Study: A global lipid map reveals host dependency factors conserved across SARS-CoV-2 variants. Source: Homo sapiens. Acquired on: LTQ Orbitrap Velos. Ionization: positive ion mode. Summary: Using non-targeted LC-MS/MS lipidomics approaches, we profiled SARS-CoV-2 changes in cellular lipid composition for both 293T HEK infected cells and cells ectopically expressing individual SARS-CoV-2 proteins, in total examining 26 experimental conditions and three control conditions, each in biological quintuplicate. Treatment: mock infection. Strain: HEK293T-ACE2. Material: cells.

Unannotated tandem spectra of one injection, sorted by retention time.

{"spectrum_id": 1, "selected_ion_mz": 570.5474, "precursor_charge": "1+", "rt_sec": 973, "mass_to_charge": [135.081, 225.130, 226.144, 254.267, 255.268, 272.269, 273.259, 328.289, 496.516, 497.556], "intensity": [1093, 5186, 1978, 2335, 970, 10000, 4417, 1401, 865, 1068]}

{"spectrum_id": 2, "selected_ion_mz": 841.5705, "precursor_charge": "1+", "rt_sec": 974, "mass_to_charge": [186.143, 475.354, 528.579, 627.592, 628.767, 705.045, 738.885, 741.513, 742.487, 806.801], "intensity": [3941, 5831, 3046, 10000, 3894, 2713, 3057, 3949, 4392, 5555]}

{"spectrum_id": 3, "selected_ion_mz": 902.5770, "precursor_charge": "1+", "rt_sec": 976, "mass_to_charge": [277.129, 283.238, 303.059, 626.473, 648.252, 694.526, 842.450, 866.700, 884.599, 885.578], "intensity": [3630, 5806, 3428, 3142, 3096, 2964, 4824, 4985, 10000, 5645]}

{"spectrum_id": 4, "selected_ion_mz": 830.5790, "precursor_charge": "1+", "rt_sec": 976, "mass_to_charge": [183.966, 333.134, 352.328, 471.259, 541.197, 570.616, 589.351, 743.416, 744.415, 812.624], "intensity": [6377, 2385, 2103, 2583, 3005, 10000, 4089, 5342, 4673, 7500]}

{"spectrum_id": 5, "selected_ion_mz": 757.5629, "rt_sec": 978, "mass_to_charge": [184.073, 358.132, 404.727, 568.513, 570.547, 571.547, 572.471, 572.555, 575.256, 729.358], "intensity": [1702, 346, 330, 463, 1752, 1622, 346, 10000, 335, 458]}

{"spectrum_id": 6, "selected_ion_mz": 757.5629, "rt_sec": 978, "mass_to_charge": [570.516, 571.559, 572.509], "intensity": [1688, 2231, 10000]}

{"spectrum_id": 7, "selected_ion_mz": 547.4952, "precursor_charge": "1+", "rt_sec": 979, "mass_to_charge": [210.119, 237.128, 311.234, 313.332, 379.453, 380.319, 381.319, 427.354, 529.510, 530.478], "intensity": [5356, 997, 1599, 1078, 940, 5679, 1461, 1523, 3381, 10000]}

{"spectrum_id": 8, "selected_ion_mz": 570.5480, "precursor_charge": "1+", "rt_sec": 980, "mass_to_charge": [121.030, 135.073, 137.082, 149.141, 225.160, 254.274, 271.295, 272.289, 328.339, 496.537], "intensity": [481, 944, 475, 539, 4719, 1991, 632, 10000, 1278, 980]}

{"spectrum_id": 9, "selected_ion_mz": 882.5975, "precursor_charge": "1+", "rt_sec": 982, "mass_to_charge": [255.245, 258.104, 369.224, 625.569, 706.593, 776.512, 779.486, 781.668, 824.574, 834.622], "intensity": [1940, 4441, 1057, 10000, 2649, 1053, 1020, 1630, 1088, 972]}

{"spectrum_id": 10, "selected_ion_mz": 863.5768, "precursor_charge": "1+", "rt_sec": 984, "mass_to_charge": [551.421, 556.453, 581.473, 649.620, 659.592, 678.647, 765.544, 805.510, 835.355, 845.778], "intensity": [2209, 2505, 2627, 1967, 3496, 10000, 2795, 2930, 2029, 2822]}

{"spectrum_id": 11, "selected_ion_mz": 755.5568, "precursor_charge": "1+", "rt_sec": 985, "mass_to_charge": [184.074, 185.077, 186.078, 207.999, 225.223, 262.052, 299.260, 347.338, 570.548, 571.552], "intensity": [8428, 1492, 586, 422, 693, 387, 410, 386, 1042, 10000]}

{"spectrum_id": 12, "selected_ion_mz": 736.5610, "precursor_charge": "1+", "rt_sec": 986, "mass_to_charge": [183.996, 550.458, 551.511, 570.460, 571.544, 595.417, 678.630, 679.505, 692.264, 693.293], "intensity": [555, 579, 1082, 1553, 697, 10000, 2170, 570, 1082, 1050]}

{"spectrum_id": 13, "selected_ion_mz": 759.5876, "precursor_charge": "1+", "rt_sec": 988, "mass_to_charge": [282.120, 406.427, 450.462, 572.628, 573.552, 574.734, 575.401, 604.514, 661.577, 741.547], "intensity": [1240, 1909, 2079, 5889, 2598, 10000, 1311, 1323, 1483, 1703]}

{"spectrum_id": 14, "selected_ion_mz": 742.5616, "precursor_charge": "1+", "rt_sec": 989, "mass_to_charge": [184.045, 255.125, 291.316, 346.265, 426.248, 570.632, 601.522, 631.553, 684.523, 724.676], "intensity": [10000, 464, 711, 728, 652, 2573, 1015, 490, 1403, 640]}

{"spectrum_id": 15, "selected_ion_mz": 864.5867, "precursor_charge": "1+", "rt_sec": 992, "mass_to_charge": [240.171, 257.990, 324.326, 566.472, 571.494, 606.626, 607.586, 762.370, 763.426, 806.579], "intensity": [931, 6748, 3091, 1178, 693, 1819, 10000, 616, 1270, 1309]}

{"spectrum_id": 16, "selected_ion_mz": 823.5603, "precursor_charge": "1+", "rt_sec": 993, "mass_to_charge": [184.033, 255.214, 312.276, 620.475, 638.446, 705.315, 734.538, 764.807, 792.792, 805.599], "intensity": [1460, 1614, 1324, 1200, 10000, 1997, 1923, 1743, 1405, 1901]}

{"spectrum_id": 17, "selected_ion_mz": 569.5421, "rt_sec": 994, "mass_to_charge": [95.085, 109.101, 135.117, 225.221, 271.291, 342.388, 492.015, 528.805, 560.718, 569.542], "intensity": [920, 1440, 1224, 1447, 1941, 672, 779, 675, 731, 10000]}

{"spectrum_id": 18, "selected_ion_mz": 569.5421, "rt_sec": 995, "mass_to_charge": [121.097, 149.185, 171.179, 225.280, 271.317, 272.279, 305.216, 402.407, 495.543, 496.657], "intensity": [1482, 1559, 2578, 10000, 3301, 7881, 1729, 1866, 1963, 2336]}

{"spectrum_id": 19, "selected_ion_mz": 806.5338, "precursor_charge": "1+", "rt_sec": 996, "mass_to_charge": [183.987, 184.976, 515.412, 533.484, 607.495, 625.723, 687.511, 694.632, 705.479, 788.604], "intensity": [9507, 2247, 737, 1807, 10000, 983, 1205, 595, 1417, 1315]}

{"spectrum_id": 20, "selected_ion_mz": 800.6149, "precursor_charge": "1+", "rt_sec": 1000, "mass_to_charge": [570.689, 571.658, 614.574, 615.560, 627.416, 713.487, 729.552, 741.555, 782.580, 783.603], "intensity": [2805, 2109, 2092, 10000, 1716, 7476, 2324, 3652, 3169, 5869]}

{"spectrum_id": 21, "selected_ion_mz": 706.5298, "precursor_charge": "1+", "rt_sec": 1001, "mass_to_charge": [184.074, 185.078, 186.078], "intensity": [10000, 2612, 1216]}

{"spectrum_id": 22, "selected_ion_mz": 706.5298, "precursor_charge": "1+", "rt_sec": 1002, "mass_to_charge": [184.023, 185.000, 185.997], "intensity": [10000, 3271, 1270]}

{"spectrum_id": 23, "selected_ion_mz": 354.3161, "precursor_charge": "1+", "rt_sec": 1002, "mass_to_charge": [353.304, 354.229, 354.317, 354.348, 354.380, 354.399], "intensity": [1091, 508, 10000, 126, 89, 61]}

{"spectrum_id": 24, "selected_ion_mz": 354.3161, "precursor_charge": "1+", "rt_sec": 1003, "mass_to_charge": [97.121, 103.020, 175.056, 267.194, 280.265, 309.323, 312.271, 336.335, 337.217, 342.208], "intensity": [1841, 8744, 5977, 2398, 3616, 7102, 2976, 10000, 4945, 2205]}

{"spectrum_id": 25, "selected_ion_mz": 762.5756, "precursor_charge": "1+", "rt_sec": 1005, "mass_to_charge": [184.074, 326.959, 412.132, 452.314, 462.102, 528.171, 545.643, 550.334, 621.487, 696.635], "intensity": [10000, 458, 451, 495, 466, 509, 458, 1730, 861, 508]}

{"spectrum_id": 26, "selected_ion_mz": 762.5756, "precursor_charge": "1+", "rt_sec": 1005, "mass_to_charge": [184.051, 452.354, 491.347, 550.390, 575.879, 577.456, 621.504, 622.408, 704.602, 744.686], "intensity": [2527, 523, 352, 3027, 329, 3081, 10000, 354, 1530, 676]}

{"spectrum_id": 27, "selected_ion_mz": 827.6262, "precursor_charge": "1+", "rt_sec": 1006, "mass_to_charge": [184.058, 258.000, 569.483, 570.549, 571.593, 725.774, 726.591, 767.511, 768.448, 808.660], "intensity": [366, 6646, 398, 10000, 1420, 435, 2927, 3252, 5601, 357]}

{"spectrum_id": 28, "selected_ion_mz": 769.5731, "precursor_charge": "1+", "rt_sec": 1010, "mass_to_charge": [199.174, 227.109, 255.245, 362.254, 584.020, 584.650, 628.333, 671.495, 726.010, 751.942], "intensity": [977, 8472, 2793, 2031, 1571, 10000, 1404, 1495, 1171, 1545]}

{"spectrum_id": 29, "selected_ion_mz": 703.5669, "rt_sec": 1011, "mass_to_charge": [184.035, 185.017, 186.037, 685.492], "intensity": [10000, 2859, 1492, 1879]}

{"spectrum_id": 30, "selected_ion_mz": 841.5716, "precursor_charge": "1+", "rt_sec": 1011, "mass_to_charge": [342.217, 497.435, 570.557, 585.375, 754.287, 782.696, 783.625, 785.053, 812.834, 838.019], "intensity": [10000, 2522, 3376, 2771, 2391, 2588, 5205, 7437, 3784, 2852]}

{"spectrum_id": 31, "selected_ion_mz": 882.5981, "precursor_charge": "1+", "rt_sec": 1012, "mass_to_charge": [184.104, 185.020, 258.026, 447.309, 454.235, 625.599, 690.077, 781.755, 824.372, 865.298], "intensity": [1400, 289, 2869, 278, 343, 10000, 272, 1067, 331, 271]}

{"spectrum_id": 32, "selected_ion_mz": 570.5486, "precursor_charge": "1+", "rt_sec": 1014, "mass_to_charge": [135.061, 149.052, 207.121, 225.153, 254.242, 272.265, 328.315, 371.210, 496.519, 570.546], "intensity": [1310, 775, 626, 5659, 2457, 10000, 1241, 595, 1168, 2372]}

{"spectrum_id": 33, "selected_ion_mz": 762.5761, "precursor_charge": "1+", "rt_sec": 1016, "mass_to_charge": [184.074, 275.932, 337.277, 407.650, 520.064, 531.439, 548.566, 621.487, 656.952, 673.398], "intensity": [10000, 562, 1032, 562, 520, 533, 517, 1648, 534, 565]}

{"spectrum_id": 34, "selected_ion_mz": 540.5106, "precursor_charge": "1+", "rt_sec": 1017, "mass_to_charge": [327.297, 337.267, 373.141, 374.246, 405.090, 419.132, 496.944, 521.923, 522.677, 523.439], "intensity": [10000, 942, 2556, 2428, 1004, 1273, 1058, 1097, 4146, 7040]}

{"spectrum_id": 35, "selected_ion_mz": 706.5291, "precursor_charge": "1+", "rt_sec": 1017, "mass_to_charge": [184.074, 185.077, 186.078], "intensity": [10000, 2795, 1343]}

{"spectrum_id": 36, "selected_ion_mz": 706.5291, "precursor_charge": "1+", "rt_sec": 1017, "mass_to_charge": [184.004, 185.022, 186.027, 322.182, 385.288, 688.564], "intensity": [10000, 3093, 1528, 717, 705, 201]}

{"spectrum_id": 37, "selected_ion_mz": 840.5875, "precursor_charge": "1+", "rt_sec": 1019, "mass_to_charge": [258.002, 324.258, 361.329, 441.335, 542.314, 583.497, 600.207, 738.894, 739.573, 804.606], "intensity": [9668, 2537, 1685, 757, 677, 10000, 657, 1405, 2947, 714]}

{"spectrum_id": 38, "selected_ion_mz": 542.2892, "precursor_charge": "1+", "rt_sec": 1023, "mass_to_charge": [256.196, 269.244, 287.359, 374.390, 375.453, 441.275, 442.171, 455.301, 510.369, 525.324], "intensity": [412, 3438, 4197, 537, 323, 10000, 315, 354, 529, 373]}

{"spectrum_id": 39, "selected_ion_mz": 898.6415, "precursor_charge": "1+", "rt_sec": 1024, "mass_to_charge": [317.294, 476.349, 638.755, 639.612, 755.655, 786.749, 805.475, 842.598, 880.681, 881.393], "intensity": [9390, 5225, 10000, 5977, 7056, 5278, 7168, 5283, 6724, 7661]}

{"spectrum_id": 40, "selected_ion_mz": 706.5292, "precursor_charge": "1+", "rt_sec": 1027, "mass_to_charge": [184.074, 185.078, 186.078], "intensity": [10000, 2712, 1211]}

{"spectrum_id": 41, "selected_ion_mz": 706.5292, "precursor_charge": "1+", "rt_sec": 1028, "mass_to_charge": [183.998, 184.998, 186.010], "intensity": [10000, 3208, 1417]}

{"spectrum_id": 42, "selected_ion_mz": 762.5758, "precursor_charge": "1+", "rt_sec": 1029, "mass_to_charge": [183.957, 550.352, 577.572, 589.500, 620.337, 621.447, 622.291, 704.618, 744.762, 745.554], "intensity": [3772, 517, 2137, 3491, 231, 10000, 222, 1134, 557, 534]}

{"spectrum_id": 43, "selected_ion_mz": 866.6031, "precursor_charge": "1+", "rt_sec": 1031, "mass_to_charge": [201.048, 257.019, 258.009, 350.276, 609.595, 625.609, 764.520, 786.235, 808.583, 848.620], "intensity": [956, 1199, 10000, 1271, 8550, 990, 783, 878, 953, 1575]}

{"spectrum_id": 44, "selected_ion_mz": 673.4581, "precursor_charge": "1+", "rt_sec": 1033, "mass_to_charge": [307.340, 435.296, 459.300, 460.332, 506.454, 567.456, 574.062, 615.480, 655.393, 656.449], "intensity": [3497, 3110, 6937, 7547, 4172, 2582, 2718, 7493, 10000, 8228]}

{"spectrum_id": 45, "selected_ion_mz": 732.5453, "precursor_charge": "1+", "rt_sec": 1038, "mass_to_charge": [183.993, 185.022, 186.014], "intensity": [10000, 2830, 1215]}

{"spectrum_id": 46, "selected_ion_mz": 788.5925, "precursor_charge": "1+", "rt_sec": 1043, "mass_to_charge": [184.010, 227.133, 601.637, 602.560, 603.527, 647.633, 661.889, 730.518, 770.515, 771.459], "intensity": [1537, 306, 815, 936, 10000, 5337, 326, 4253, 595, 739]}

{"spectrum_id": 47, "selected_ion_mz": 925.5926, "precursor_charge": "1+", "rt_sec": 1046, "mass_to_charge": [284.236, 339.198, 345.146, 481.438, 570.455, 643.070, 665.518, 764.585, 889.674, 907.576], "intensity": [2002, 1824, 3066, 3462, 2329, 3066, 10000, 2279, 2610, 5859]}

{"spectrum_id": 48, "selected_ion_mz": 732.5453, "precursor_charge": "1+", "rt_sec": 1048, "mass_to_charge": [184.037, 185.020, 186.008], "intensity": [10000, 3137, 1520]}

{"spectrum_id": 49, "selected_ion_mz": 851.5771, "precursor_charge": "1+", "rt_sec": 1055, "mass_to_charge": [338.221, 367.318, 431.251, 634.292, 651.731, 652.584, 666.586, 819.528, 833.489, 851.576], "intensity": [1124, 1243, 1528, 1754, 2025, 10000, 3330, 1367, 5591, 3167]}

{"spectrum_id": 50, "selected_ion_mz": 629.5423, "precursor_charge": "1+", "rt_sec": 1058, "mass_to_charge": [203.131, 204.143, 269.191, 270.191, 341.308, 342.283, 343.277, 344.308, 396.295], "intensity": [312, 252, 714, 673, 7852, 10000, 3970, 259, 291]}

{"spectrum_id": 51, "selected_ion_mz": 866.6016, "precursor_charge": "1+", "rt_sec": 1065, "mass_to_charge": [258.066, 352.249, 359.330, 457.170, 609.510, 667.618, 742.865, 765.446, 808.315, 854.925], "intensity": [7251, 1724, 740, 677, 10000, 832, 677, 1573, 969, 660]}

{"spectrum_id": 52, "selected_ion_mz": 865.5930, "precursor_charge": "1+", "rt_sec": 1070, "mass_to_charge": [253.129, 578.611, 679.571, 680.586, 734.603, 803.475, 829.849, 833.682, 847.765, 854.144], "intensity": [3254, 1704, 2094, 10000, 2217, 1696, 2158, 2191, 1777, 5342]}

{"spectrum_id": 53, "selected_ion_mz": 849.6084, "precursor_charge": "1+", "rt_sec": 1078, "mass_to_charge": [227.164, 255.267, 577.460, 664.435, 718.440, 762.585, 790.114, 790.965, 791.641, 832.278], "intensity": [1643, 1525, 732, 360, 574, 729, 1488, 2235, 10000, 637]}

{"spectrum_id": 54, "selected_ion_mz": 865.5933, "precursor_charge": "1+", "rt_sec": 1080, "mass_to_charge": [561.369, 665.677, 680.685, 697.872, 699.432, 764.540, 776.541, 807.430, 834.028, 847.779], "intensity": [4709, 2634, 10000, 3521, 3508, 2759, 3875, 2966, 2607, 3518]}

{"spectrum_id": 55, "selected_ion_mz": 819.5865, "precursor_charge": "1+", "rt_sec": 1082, "mass_to_charge": [183.976, 185.031, 221.980, 565.354, 604.605, 605.647, 678.608, 718.451, 760.521, 761.509], "intensity": [10000, 1855, 1738, 792, 1067, 720, 565, 1387, 591, 505]}

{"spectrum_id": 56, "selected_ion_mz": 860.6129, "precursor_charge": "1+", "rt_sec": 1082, "mass_to_charge": [258.027, 603.503, 604.582, 615.492, 649.548, 675.629, 758.762, 759.517, 802.624, 842.786], "intensity": [3472, 10000, 1398, 602, 1066, 814, 532, 1394, 737, 1135]}

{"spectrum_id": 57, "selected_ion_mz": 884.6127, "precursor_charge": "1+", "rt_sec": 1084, "mass_to_charge": [258.043, 279.982, 627.538, 628.649, 782.579, 783.681, 826.966], "intensity": [3164, 235, 10000, 1313, 443, 2197, 290]}

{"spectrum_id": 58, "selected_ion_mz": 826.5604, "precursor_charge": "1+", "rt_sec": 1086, "mass_to_charge": [341.402, 343.224, 627.558, 641.584, 653.726, 685.279, 725.486, 739.524, 755.644, 809.528], "intensity": [626, 285, 10000, 1622, 329, 255, 553, 1224, 555, 206]}

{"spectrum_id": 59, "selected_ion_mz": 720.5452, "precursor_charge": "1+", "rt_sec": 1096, "mass_to_charge": [184.074, 185.077, 186.078], "intensity": [10000, 2776, 1188]}

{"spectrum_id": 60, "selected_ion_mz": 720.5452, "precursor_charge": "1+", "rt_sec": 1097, "mass_to_charge": [183.989, 184.989, 185.996, 362.199, 364.297], "intensity": [10000, 3279, 1394, 334, 231]}
